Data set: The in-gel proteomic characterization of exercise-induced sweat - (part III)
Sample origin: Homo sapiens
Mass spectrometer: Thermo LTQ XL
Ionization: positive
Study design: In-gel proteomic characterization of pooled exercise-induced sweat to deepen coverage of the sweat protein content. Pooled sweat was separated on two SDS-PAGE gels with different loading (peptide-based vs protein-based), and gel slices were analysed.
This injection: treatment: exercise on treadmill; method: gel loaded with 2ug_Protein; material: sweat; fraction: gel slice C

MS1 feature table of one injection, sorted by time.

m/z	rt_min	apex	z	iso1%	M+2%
376.150	22.57	5.5e4	1	18	-
394.160	22.57	3.9e4	-	-	-
922.436	22.57	3.2e4	-	-	-
652.757	22.57	3.2e4	-	-	-
457.056	22.57	2.0e4	-	-	-
865.093	22.57	1.9e4	-	-	-
366.139	22.57	1.7e4	-	-	-
473.089	22.57	1.4e4	-	-	-
429.943	22.57	1.1e4	-	-	-
539.329	22.70	3.3e4	-	-	-
1013.937	22.70	3.1e4	-	-	-
636.381	22.70	2.3e4	-	-	-
693.258	22.70	1.5e4	-	-	-
508.986	22.70	1.3e4	-	-	-
574.993	22.70	1.1e4	-	-	-
779.279	22.81	7.3e4	2	58	-
375.079	22.81	5.1e4	-	-	-
476.209	22.81	4.7e4	-	-	-
787.262	22.81	4.1e4	-	-	-
446.116	22.81	3.4e4	-	-	-
1019.424	22.81	3.3e4	-	-	-
1090.461	22.81	3.2e4	-	-	-
780.767	22.81	2.7e4	-	-	-
769.353	22.81	2.6e4	-	-	-
485.981	22.81	1.9e4	-	-	-
807.398	22.81	1.5e4	-	-	-
452.702	22.81	1.2e4	-	-	-
572.998	22.93	6.0e4	-	-	-
437.250	22.93	5.6e4	-	-	-
550.333	22.93	5.3e4	-	-	-
466.998	22.93	3.9e4	-	-	-
531.033	22.93	3.1e4	-	-	-
1128.626	22.93	2.2e4	-	-	-
403.048	22.93	2.0e4	-	-	-
446.020	22.93	2.0e4	-	-	-
437.053	22.93	1.8e4	-	-	-
464.974	22.93	1.7e4	-	-	-
860.131	22.93	1.6e4	-	-	-
488.979	22.93	1.5e4	-	-	-
917.031	22.93	1.0e4	-	-	-
